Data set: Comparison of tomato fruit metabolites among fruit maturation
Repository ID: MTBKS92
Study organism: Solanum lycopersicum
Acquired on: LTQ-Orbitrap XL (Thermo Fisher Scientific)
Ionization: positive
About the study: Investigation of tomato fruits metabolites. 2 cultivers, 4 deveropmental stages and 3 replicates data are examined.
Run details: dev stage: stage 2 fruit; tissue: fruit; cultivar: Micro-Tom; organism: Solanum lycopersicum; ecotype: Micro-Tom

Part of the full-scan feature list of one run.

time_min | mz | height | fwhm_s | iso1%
11.88 | 145.050 | 7.9e5 | 11 | -
11.88 | 127.039 | 7.6e5 | 14 | -
11.88 | 230.102 | 6.4e5 | 12 | 12
11.88 | 130.050 | 5.8e5 | 14 | 6
11.96 | 168.654 | 5.8e5 | 18 | -
11.98 | 232.191 | 4.0e5 | 11 | 12
12.01 | 102.091 | 6.1e5 | 17 | -
12.11 | 145.050 | 8.3e5 | 24 | -
12.11 | 127.039 | 7.9e5 | 24 | -
12.13 | 225.076 | 5.9e5 | 13 | 11
12.13 | 212.092 | 4.2e5 | 14 | -
12.16 | 127.039 | 7.1e5 | 9 | -
12.21 | 773.214 | 4.4e5 | 12 | 36
12.30 | 130.050 | 5.3e5 | 10 | -
12.33 | 194.081 | 9.1e5 | 11 | -
12.43 | 540.229 | 1.2e6 | 12 | 22
12.43 | 102.091 | 6.4e5 | 27 | -
12.46 | 264.147 | 4.8e5 | 10 | 31
12.54 | 307.176 | 2.4e6 | 11 | 14
12.54 | 145.050 | 7.5e5 | 9 | -
12.54 | 130.050 | 5.3e5 | 12 | -
12.57 | 127.039 | 7.0e5 | 16 | -
12.64 | 408.223 | 8.7e5 | 23 | 21
12.64 | 596.218 | 4.8e5 | 11 | 27
12.67 | 229.143 | 4.5e5 | 21 | 13
12.76 | 194.081 | 9.1e5 | 13 | -
12.81 | 464.176 | 1.8e6 | 11 | 20
12.84 | 145.050 | 8.1e5 | 62 | -
12.84 | 127.039 | 7.7e5 | 19 | -
12.84 | 219.149 | 3.8e5 | 12 | 15
13.08 | 434.202 | 1.4e6 | 11 | 19
13.16 | 102.091 | 7.7e5 | 14 | -
13.24 | 130.050 | 5.0e5 | 11 | -
13.34 | 492.186 | 6.0e5 | 11 | 25
13.34 | 474.176 | 5.8e5 | 10 | 24
13.46 | 412.218 | 9.2e5 | 11 | 17
13.59 | 127.039 | 6.7e5 | 25 | -
13.61 | 321.192 | 6.0e5 | 12 | 18
13.64 | 102.091 | 6.9e5 | 8 | -
13.73 | 420.223 | 7.2e5 | 20 | 23
13.73 | 258.170 | 6.0e5 | 20 | 14
13.76 | 230.102 | 8.9e5 | 12 | 11
13.76 | 194.081 | 7.9e5 | 12 | -
13.78 | 145.050 | 6.7e5 | 10 | -
13.81 | 145.050 | 7.5e5 | 15 | -
13.84 | 102.091 | 6.7e5 | 17 | -
13.98 | 194.081 | 6.8e5 | 13 | -
14.00 | 145.050 | 6.7e5 | 10 | -
14.00 | 127.039 | 6.1e5 | 5 | -
14.11 | 102.091 | 6.7e5 | 25 | -
14.17 | 145.050 | 4.2e5 | 14 | -
14.36 | 422.202 | 9.3e5 | 13 | 19
14.53 | 145.050 | 6.1e5 | 24 | -
14.56 | 374.145 | 7.0e5 | 13 | 18
14.64 | 102.091 | 5.6e5 | 10 | -
14.91 | 145.050 | 6.5e5 | 46 | -
15.08 | 102.091 | 6.2e5 | 50 | -
15.11 | 420.223 | 1.5e6 | 30 | 21
15.11 | 258.170 | 8.3e5 | 35 | 15
15.14 | 189.127 | 5.8e5 | 8 | -
15.21 | 473.202 | 9.0e5 | 13 | 25
15.24 | 490.228 | 2.6e6 | 13 | 23
15.24 | 225.149 | 3.8e5 | 13 | 14
15.27 | 430.255 | 1.1e6 | 12 | 23
15.33 | 194.081 | 6.2e5 | 46 | -
15.33 | 378.176 | 5.5e5 | 12 | 17
15.33 | 361.149 | 5.2e5 | 12 | 16
15.38 | 127.039 | 6.2e5 | 45 | -
15.43 | 291.097 | 4.5e6 | 14 | 15
15.50 | 627.156 | 5.5e5 | 10 | 31
15.61 | 230.102 | 1.0e6 | 210 | -
15.61 | 473.202 | 4.8e5 | 12 | 23
15.66 | 102.091 | 6.0e5 | 19 | -
15.66 | 127.039 | 5.8e5 | 17 | -
15.68 | 145.050 | 6.0e5 | 19 | -
15.81 | 394.095 | 9.8e5 | 11 | 18
15.84 | 273.076 | 3.7e5 | 11 | 16
15.92 | 268.202 | 1.3e6 | 14 | 15
15.97 | 145.050 | 5.5e5 | 16 | -
16.05 | 354.176 | 7.3e5 | 13 | 15
16.33 | 145.050 | 5.3e5 | 36 | -
16.41 | 102.091 | 6.3e5 | 31 | -
16.43 | 194.081 | 5.2e5 | 63 | -
16.43 | 533.259 | 4.2e5 | 13 | 27
16.57 | 743.203 | 4.3e6 | 12 | 36
16.57 | 611.160 | 4.3e5 | 12 | 30
16.65 | 268.202 | 5.2e6 | 15 | 15
16.68 | 444.223 | 1.0e6 | 12 | 21
16.68 | 427.196 | 7.4e5 | 12 | 21
16.68 | 265.143 | 6.0e5 | 13 | 18
16.71 | 247.133 | 5.4e5 | 12 | 15
16.71 | 296.270 | 4.4e5 | 14 | 18
16.74 | 148.638 | 4.5e5 | 16 | -
16.77 | 127.039 | 4.7e5 | 39 | -
16.79 | 102.091 | 5.3e5 | 9 | -
16.84 | 695.365 | 1.8e6 | 11 | 38
16.89 | 623.315 | 7.7e5 | 10 | 65
16.95 | 538.228 | 4.1e5 | 12 | 30
16.98 | 611.161 | 9.3e5 | 11 | 28
16.98 | 287.055 | 4.3e5 | 11 | 14
17.13 | 446.181 | 1.1e6 | 10 | 27
17.13 | 284.128 | 5.5e5 | 10 | 18
17.16 | 102.091 | 5.3e5 | 25 | -
17.32 | 400.244 | 3.6e6 | 13 | 21
17.32 | 102.091 | 5.7e5 | 19 | -
17.32 | 127.039 | 4.2e5 | 47 | -
17.35 | 145.050 | 4.5e5 | 19 | -
17.37 | 436.218 | 1.5e6 | 11 | 21
17.40 | 580.159 | 6.0e5 | 15 | 27
17.54 | 476.191 | 5.5e5 | 11 | 25
17.62 | 611.160 | 2.0e7 | 11 | 30
17.62 | 303.050 | 1.6e6 | 11 | 14
17.62 | 599.197 | 1.1e6 | 11 | 32
17.62 | 465.103 | 8.3e5 | 11 | 23
17.64 | 102.091 | 5.1e5 | 11 | -
17.75 | 194.081 | 4.1e5 | 166 | -
17.96 | 727.208 | 1.8e6 | 11 | 35
18.02 | 476.191 | 1.1e6 | 11 | 27
18.02 | 314.139 | 4.1e5 | 11 | 20
18.02 | 127.039 | 3.8e5 | 230 | -
18.17 | 725.346 | 6.5e5 | 10 | 69
18.21 | 643.312 | 5.1e5 | 12 | 81
18.56 | 644.320 | 1.2e7 | 11 | 66
18.56 | 814.458 | 6.7e6 | 10 | 46
18.56 | 1270.606 | 2.1e6 | 10 | 68
18.56 | 295.102 | 1.8e6 | 10 | 12
18.56 | 457.155 | 1.7e6 | 10 | 18
18.56 | 652.405 | 1.4e6 | 11 | 36
18.56 | 325.113 | 8.1e5 | 10 | 13
18.56 | 725.346 | 6.3e5 | 10 | 69
18.56 | 1271.109 | 4.7e5 | 8 | 41
18.56 | 554.780 | 4.4e5 | 10 | 55
18.56 | 976.511 | 4.1e5 | 10 | 49
18.71 | 102.091 | 5.7e5 | 56 | -
18.81 | 632.320 | 4.2e5 | 10 | 65
18.87 | 476.212 | 1.3e6 | 13 | 24
19.08 | 102.091 | 5.8e5 | 22 | -
19.14 | 918.506 | 6.4e5 | 9 | 55
19.29 | 298.285 | 6.0e5 | 15 | 18
19.38 | 568.239 | 3.9e5 | 10 | 32
19.40 | 102.091 | 4.5e5 | 5 | -
19.46 | 595.166 | 5.4e6 | 12 | 30
19.46 | 287.055 | 4.6e5 | 12 | 15
19.46 | 538.228 | 3.9e5 | 12 | 26
19.51 | 102.091 | 5.2e5 | 25 | -
19.57 | 534.291 | 6.1e5 | 11 | 53
19.57 | 594.400 | 5.7e5 | 11 | 35
19.60 | 725.346 | 4.9e5 | 11 | 80
19.69 | 644.320 | 4.0e6 | 11 | 68
19.69 | 814.458 | 2.2e6 | 11 | 44
19.69 | 295.102 | 6.6e5 | 13 | 14
19.69 | 457.155 | 5.8e5 | 13 | 19
19.69 | 1270.607 | 4.8e5 | 9 | 63
19.69 | 652.405 | 4.5e5 | 11 | 39
19.76 | 499.123 | 8.1e5 | 13 | 27
19.95 | 841.350 | 8.9e5 | 9 | 46
20.23 | 102.091 | 5.6e5 | 32 | -
20.26 | 725.346 | 9.2e6 | 11 | 72
20.29 | 976.511 | 3.7e6 | 11 | 50
20.29 | 1432.660 | 1.1e6 | 11 | 76
20.32 | 295.102 | 1.6e6 | 13 | 12
20.32 | 457.155 | 1.3e6 | 15 | 21
20.35 | 643.312 | 5.1e6 | 11 | 68
20.35 | 812.443 | 2.9e6 | 11 | 46
20.35 | 1268.591 | 9.7e5 | 11 | 73
20.35 | 650.390 | 6.0e5 | 13 | 36
20.45 | 592.384 | 3.9e5 | 11 | 34
20.51 | 659.325 | 2.9e6 | 9 | 68
20.54 | 734.352 | 4.5e5 | 7 | 58
20.60 | 653.325 | 3.5e6 | 8 | 72
20.63 | 832.469 | 1.5e6 | 8 | 46
20.63 | 900.495 | 4.3e5 | 11 | 49
20.65 | 141.179 | 1.5e6 | 4 | -
20.65 | 1280.119 | 6.1e5 | 17 | 91
20.67 | 141.290 | 1.8e6 | 4 | -
20.72 | 1108.554 | 2.0e6 | 10 | 60
20.72 | 563.294 | 2.0e6 | 8 | 56
20.72 | 634.395 | 1.5e6 | 8 | 36
20.72 | 490.353 | 9.7e5 | 8 | 26
20.72 | 554.288 | 9.3e5 | 8 | -
20.72 | 102.091 | 6.7e5 | 101 | -
20.72 | 488.759 | 6.6e5 | 15 | 44
20.72 | 145.050 | 5.3e5 | 22 | -
20.72 | 946.501 | 3.7e5 | 11 | 47
20.74 | 1270.606 | 4.6e7 | 14 | 76
20.74 | 814.458 | 3.4e7 | 18 | 46
20.74 | 1271.107 | 2.2e7 | 14 | 160
20.74 | 652.405 | 1.1e7 | 14 | 39
20.74 | 295.102 | 7.2e6 | 21 | 11
20.74 | 457.155 | 5.4e6 | 22 | 22
20.74 | 141.179 | 3.2e6 | 11 | -
20.74 | 325.113 | 3.0e6 | 22 | 12
20.74 | 645.824 | 2.5e6 | 22 | 5
20.74 | 141.290 | 2.4e6 | 10 | -
20.74 | 141.235 | 1.5e6 | 14 | -
20.74 | 635.807 | 1.2e6 | 20 | 65
20.74 | 847.407 | 1.1e6 | 15 | 107
20.74 | 976.511 | 1.0e6 | 17 | 46
20.74 | 163.060 | 9.7e5 | 21 | 7
20.74 | 555.282 | 8.2e5 | 17 | 42
20.74 | 141.402 | 5.9e5 | 11 | -
20.74 | 619.208 | 5.9e5 | 21 | -
20.74 | 1274.618 | 5.8e5 | 14 | 17
20.74 | 646.326 | 5.7e5 | 22 | -
20.74 | 487.166 | 5.7e5 | 22 | 22
20.74 | 141.346 | 4.5e5 | 14 | -
20.74 | 1279.120 | 4.3e5 | 18 | -
20.74 | 473.754 | 4.2e5 | 20 | 62
20.74 | 407.733 | 4.0e5 | 14 | 51
20.74 | 259.081 | 3.8e5 | 20 | -
20.81 | 644.320 | 3.0e7 | 22 | 63
20.81 | 554.780 | 1.5e6 | 21 | -
20.81 | 1279.620 | 6.1e5 | 18 | -
20.84 | 916.490 | 4.8e5 | 11 | 49
20.84 | 569.786 | 4.5e5 | 18 | -
20.84 | 436.856 | 3.9e5 | 22 | 52
20.84 | 578.405 | 3.8e5 | 10 | 38
20.86 | 662.262 | 4.2e5 | 27 | 130
20.88 | 594.400 | 6.2e6 | 17 | 36
20.88 | 1050.548 | 3.0e6 | 12 | 56
20.88 | 432.347 | 9.6e5 | 18 | 31
20.88 | 1160.578 | 4.2e5 | 11 | 128
20.88 | 657.789 | 4.2e5 | 28 | 30
20.95 | 534.291 | 3.1e6 | 20 | 55
20.95 | 902.384 | 1.1e6 | 8 | 96
20.97 | 517.134 | 2.9e6 | 11 | 26
20.97 | 499.123 | 1.1e6 | 11 | 29
21.15 | 828.438 | 5.7e5 | 10 | 43
21.18 | 570.283 | 8.0e5 | 10 | 51
21.18 | 651.310 | 7.1e5 | 11 | 63
21.18 | 629.315 | 5.4e5 | 13 | 63
21.36 | 102.056 | 5.2e5 | 12 | -
21.43 | 652.406 | 6.7e5 | 12 | -
21.43 | 102.168 | 6.2e5 | 7 | -
21.45 | 563.294 | 4.5e5 | 10 | 65
21.49 | 102.056 | 3.3e6 | 6 | -
21.51 | 102.168 | 1.7e6 | 10 | -
21.53 | 594.400 | 1.5e7 | 11 | 38
21.53 | 432.347 | 3.9e6 | 12 | 31
21.53 | 468.270 | 3.5e6 | 12 | 52
21.53 | 325.113 | 2.9e6 | 12 | 14
21.53 | 756.453 | 1.9e6 | 11 | 44
21.53 | 163.060 | 9.9e5 | 14 | 7
21.53 | 102.279 | 5.3e5 | 14 | -
21.55 | 918.505 | 4.9e7 | 14 | 52
21.55 | 102.056 | 3.4e6 | 5 | -
21.55 | 102.168 | 1.7e6 | 5 | -
21.59 | 102.056 | 3.3e6 | 5 | -
21.63 | 102.056 | 2.3e6 | 5 | -
21.69 | 457.207 | 6.0e5 | 11 | 22
21.76 | 610.395 | 1.2e6 | 9 | 36
21.76 | 542.288 | 1.0e6 | 9 | 61
21.78 | 1050.548 | 4.4e5 | 11 | 54
21.80 | 534.291 | 6.4e5 | 11 | 56
21.83 | 889.240 | 6.0e5 | 10 | 44
21.83 | 457.155 | 5.2e5 | 26 | 20
21.83 | 273.076 | 4.5e5 | 11 | 14
21.90 | 572.299 | 1.8e6 | 10 | 57
21.90 | 670.416 | 9.4e5 | 10 | 37
22.02 | 650.390 | 9.6e5 | 11 | 40
22.02 | 562.286 | 7.8e5 | 11 | 57
22.02 | 563.294 | 5.2e5 | 12 | 57
22.02 | 1106.538 | 4.9e5 | 11 | 54
22.08 | 888.495 | 4.6e5 | 12 | 52
22.11 | 629.315 | 3.7e5 | 10 | 71
22.13 | 652.405 | 1.0e6 | 24 | 35
22.13 | 578.299 | 8.5e5 | 11 | 64
22.29 | 102.091 | 4.9e5 | 36 | -
22.35 | 578.405 | 4.8e5 | 15 | 37
22.44 | 902.511 | 3.9e5 | 9 | 51
22.46 | 576.389 | 4.2e5 | 10 | 37
22.48 | 435.128 | 7.4e5 | 12 | 21
22.54 | 1108.553 | 1.5e7 | 11 | 57
22.54 | 554.780 | 1.1e6 | 11 | 63
22.54 | 123.173 | 1.0e6 | 11 | -
22.54 | 946.501 | 9.5e5 | 11 | 48
22.54 | 123.285 | 5.6e5 | 11 | -
22.54 | 326.706 | 3.6e5 | 10 | 49
22.56 | 652.405 | 4.4e7 | 11 | 38
22.56 | 563.293 | 2.7e7 | 11 | 58
22.56 | 295.102 | 9.3e6 | 11 | 12
22.56 | 490.353 | 7.6e6 | 11 | 31
22.56 | 457.155 | 6.7e6 | 11 | 19
22.56 | 325.113 | 3.8e6 | 11 | 14
22.56 | 473.754 | 1.7e6 | 11 | 50
22.56 | 814.458 | 1.7e6 | 11 | 44
22.56 | 163.060 | 1.2e6 | 11 | 8
22.56 | 407.733 | 8.3e5 | 11 | 47
22.56 | 488.759 | 7.1e5 | 11 | 56
22.56 | 487.166 | 6.2e5 | 11 | 19
22.56 | 619.208 | 5.5e5 | 11 | 30
22.56 | 392.727 | 5.1e5 | 11 | 42
22.56 | 259.081 | 4.9e5 | 11 | 8
22.56 | 145.050 | 4.6e5 | 15 | 7
22.56 | 565.771 | 3.8e5 | 14 | 55
22.58 | 666.385 | 1.0e6 | 11 | 37
22.58 | 570.283 | 7.8e5 | 10 | 63
22.60 | 573.758 | 6.0e5 | 17 | 15
22.66 | 900.495 | 1.4e6 | 10 | 51
22.66 | 574.260 | 3.7e5 | 20 | 8
22.75 | 1044.538 | 3.8e5 | 10 | 49
22.83 | 968.506 | 6.1e5 | 10 | 43
22.85 | 951.479 | 2.0e6 | 10 | 43
22.89 | 578.405 | 1.2e7 | 11 | 36
22.89 | 526.293 | 8.0e6 | 11 | 55
22.89 | 1034.553 | 2.9e6 | 11 | 57
22.89 | 416.352 | 2.0e6 | 11 | 28
22.89 | 1052.564 | 9.3e5 | 11 | 58
22.89 | 596.416 | 6.6e5 | 11 | 35
22.89 | 535.299 | 5.5e5 | 11 | 56
22.89 | 436.754 | 4.9e5 | 11 | 48
22.92 | 517.780 | 3.8e5 | 11 | 45
22.94 | 102.091 | 4.9e5 | 21 | -
23.04 | 679.297 | 2.5e6 | 11 | 37
23.22 | 555.296 | 3.8e6 | 9 | 59
23.22 | 636.411 | 3.7e6 | 11 | 39
23.22 | 474.358 | 7.6e5 | 11 | 29
23.22 | 1110.570 | 4.7e5 | 9 | 51
23.27 | 937.500 | 7.4e5 | 10 | 46
23.30 | 1046.553 | 8.0e5 | 12 | 47
23.30 | 590.405 | 5.5e5 | 12 | 35
23.33 | 532.293 | 6.2e5 | 12 | 60
23.46 | 466.264 | 1.9e6 | 13 | 25
23.74 | 810.916 | 5.0e5 | 270 | -
23.87 | 102.091 | 5.3e5 | 147 | -
24.01 | 1360.639 | 4.4e5 | 12 | 71
24.04 | 1050.548 | 5.8e5 | 12 | 56
24.17 | 682.838 | 3.7e5 | 10 | 55
24.20 | 810.415 | 6.1e5 | 887 | -
24.20 | 891.495 | 4.3e5 | 12 | 44
24.33 | 652.405 | 5.2e5 | 12 | 36
24.33 | 563.294 | 4.2e5 | 12 | 60
24.40 | 690.344 | 2.2e6 | 12 | 68
24.40 | 906.506 | 1.5e6 | 12 | 48
24.40 | 1362.654 | 1.3e6 | 12 | 73
24.40 | 415.321 | 6.0e5 | 12 | 31
24.40 | 744.453 | 4.7e5 | 12 | 38
24.40 | 871.469 | 4.4e5 | 20 | 46
24.50 | 634.395 | 1.2e6 | 12 | 40
24.50 | 554.288 | 9.7e5 | 10 | 59
24.50 | 1090.543 | 7.1e5 | 10 | 52
24.59 | 873.485 | 4.6e5 | 22 | 50
24.69 | 673.833 | 5.6e5 | 20 | 66
24.73 | 289.071 | 5.4e5 | 15 | 16
24.78 | 114.727 | 1.1e6 | 8 | -
24.80 | 576.389 | 2.0e7 | 13 | 35
24.80 | 1032.537 | 1.6e7 | 13 | 55
24.80 | 525.286 | 1.2e7 | 13 | 56
24.80 | 414.337 | 3.2e6 | 13 | 30
24.80 | 435.746 | 7.3e5 | 13 | 51
24.80 | 738.442 | 6.8e5 | 13 | 42
24.80 | 114.838 | 5.9e5 | 13 | -
24.80 | 516.772 | 5.0e5 | 13 | 55
24.82 | 870.485 | 4.4e5 | 13 | 48
24.82 | 369.725 | 3.9e5 | 13 | 42
24.95 | 827.261 | 6.3e5 | 10 | 39
25.05 | 1098.569 | 8.3e5 | 11 | 64
25.07 | 1063.532 | 1.1e6 | 11 | -
25.07 | 399.735 | 5.0e5 | 11 | 41
25.09 | 636.410 | 2.8e7 | 10 | 37
25.09 | 555.296 | 1.5e7 | 11 | 59
25.09 | 1092.558 | 1.1e7 | 10 | 56
25.09 | 541.299 | 5.2e6 | 11 | 59
25.09 | 474.358 | 4.9e6 | 10 | 29
25.09 | 1064.563 | 4.4e6 | 11 | 56
25.09 | 465.756 | 1.0e6 | 10 | 46
25.09 | 798.464 | 9.7e5 | 10 | 44
25.09 | 121.396 | 7.2e5 | 10 | -
25.09 | 546.783 | 7.1e5 | 11 | 54
25.09 | 930.506 | 5.3e5 | 10 | 63
25.09 | 480.762 | 4.1e5 | 11 | 51
25.09 | 121.507 | 3.9e5 | 10 | -
25.15 | 650.390 | 4.4e5 | 14 | 41
25.17 | 565.761 | 5.4e5 | 12 | 51
25.24 | 115.062 | 4.8e5 | 4 | -
25.26 | 114.951 | 2.2e6 | 4 | -
25.28 | 115.062 | 2.8e6 | 4 | -
25.28 | 902.511 | 2.7e6 | 11 | 51
25.28 | 145.050 | 6.8e5 | 19 | 10
25.30 | 578.357 | 4.5e5 | 10 | -
25.30 | 544.236 | 3.9e5 | 7 | 94
25.32 | 536.758 | 1.2e6 | 20 | 50
25.32 | 528.771 | 6.7e5 | 26 | 72
25.34 | 295.102 | 2.9e7 | 19 | 11
25.34 | 457.155 | 2.2e7 | 19 | 18
25.34 | 325.113 | 1.4e7 | 19 | 12
25.34 | 163.060 | 3.7e6 | 19 | 6
25.34 | 259.081 | 1.5e6 | 19 | -
25.34 | 355.727 | 1.5e6 | 18 | 39
25.34 | 145.050 | 1.3e6 | 5 | 5
25.34 | 241.071 | 9.0e5 | 19 | 15
25.34 | 806.479 | 8.4e5 | 12 | 96
25.36 | 578.405 | 1.7e8 | 19 | 36
25.36 | 1034.553 | 1.1e8 | 19 | 55
25.36 | 526.293 | 6.6e7 | 22 | 57
25.36 | 416.352 | 2.6e7 | 19 | 29
25.36 | 1035.055 | 8.8e6 | 11 | 28
25.36 | 114.951 | 7.3e6 | 11 | -
25.36 | 740.458 | 6.6e6 | 19 | 45
25.36 | 872.500 | 5.3e6 | 17 | 39
